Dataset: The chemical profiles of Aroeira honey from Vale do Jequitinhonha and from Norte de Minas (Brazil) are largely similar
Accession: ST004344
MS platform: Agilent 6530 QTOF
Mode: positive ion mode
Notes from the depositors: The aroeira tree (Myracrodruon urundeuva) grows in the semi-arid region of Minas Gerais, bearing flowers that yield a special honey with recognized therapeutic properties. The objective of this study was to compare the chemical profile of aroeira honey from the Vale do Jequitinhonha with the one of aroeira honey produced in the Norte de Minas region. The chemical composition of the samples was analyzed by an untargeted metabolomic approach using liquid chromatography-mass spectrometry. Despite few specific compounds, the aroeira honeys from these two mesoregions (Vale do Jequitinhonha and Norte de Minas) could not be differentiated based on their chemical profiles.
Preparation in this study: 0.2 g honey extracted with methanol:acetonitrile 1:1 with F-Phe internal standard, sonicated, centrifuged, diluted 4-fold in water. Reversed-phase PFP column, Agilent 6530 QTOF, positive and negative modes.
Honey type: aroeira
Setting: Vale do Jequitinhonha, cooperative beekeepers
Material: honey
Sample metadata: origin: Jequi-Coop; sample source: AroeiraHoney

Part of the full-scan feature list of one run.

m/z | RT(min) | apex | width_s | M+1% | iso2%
306.081 | 5.55 | 1.0e3 | 3 | - | -
141.958 | 5.56 | 1.5e3 | 11 | - | -
179.069 | 5.56 | 1.1e3 | 4 | - | -
123.118 | 5.56 | 1.1e3 | 8 | - | -
365.111 | 5.59 | 1.4e3 | 3 | - | -
166.051 | 5.59 | 1.1e3 | 9 | - | -
236.150 | 5.59 | 1.0e3 | 17 | - | -
179.072 | 5.60 | 1.3e3 | 12 | - | -
141.002 | 5.61 | 1.4e3 | 10 | - | -
162.103 | 5.62 | 3.7e3 | 5 | - | -
144.066 | 5.62 | 2.3e3 | 4 | - | -
162.131 | 5.62 | 1.2e3 | 7 | - | -
456.206 | 5.62 | 1.1e3 | 5 | - | -
170.081 | 5.63 | 1.6e3 | 5 | - | -
180.102 | 5.65 | 1.5e3 | 7 | - | -
118.066 | 5.66 | 1.1e3 | 7 | - | -
136.062 | 5.66 | 9.9e2 | 5 | - | -
229.059 | 5.68 | 2.3e3 | 3 | - | -
193.931 | 5.69 | 1.1e3 | 7 | - | -
102.128 | 5.70 | 2.3e3 | 36 | - | -
140.957 | 5.70 | 1.6e3 | 26 | - | -
256.119 | 5.71 | 1.0e3 | 5 | - | -
320.113 | 5.71 | 1.6e3 | 6 | - | -
313.091 | 5.71 | 1.3e3 | 8 | - | -
130.064 | 5.71 | 1.3e3 | 4 | - | -
203.080 | 5.71 | 1.2e3 | 7 | - | -
143.032 | 5.71 | 1.1e3 | 3 | - | -
157.008 | 5.72 | 1.3e3 | 9 | - | -
222.113 | 5.72 | 1.2e3 | 8 | - | -
231.077 | 5.73 | 2.9e3 | 5 | - | -
338.124 | 5.73 | 9.9e2 | 8 | - | -
458.419 | 5.74 | 1.1e3 | 7 | - | -
128.951 | 5.75 | 3.2e3 | 166 | - | -
365.106 | 5.75 | 1.5e3 | 28 | - | -
150.110 | 5.75 | 1.1e3 | 14 | - | -
478.390 | 5.76 | 4.3e3 | 5 | 46 | 12
139.007 | 5.76 | 1.1e3 | 7 | - | -
430.158 | 5.76 | 1.6e3 | 7 | - | -
270.134 | 5.77 | 2.2e3 | 6 | - | -
216.941 | 5.77 | 1.0e3 | 4 | - | -
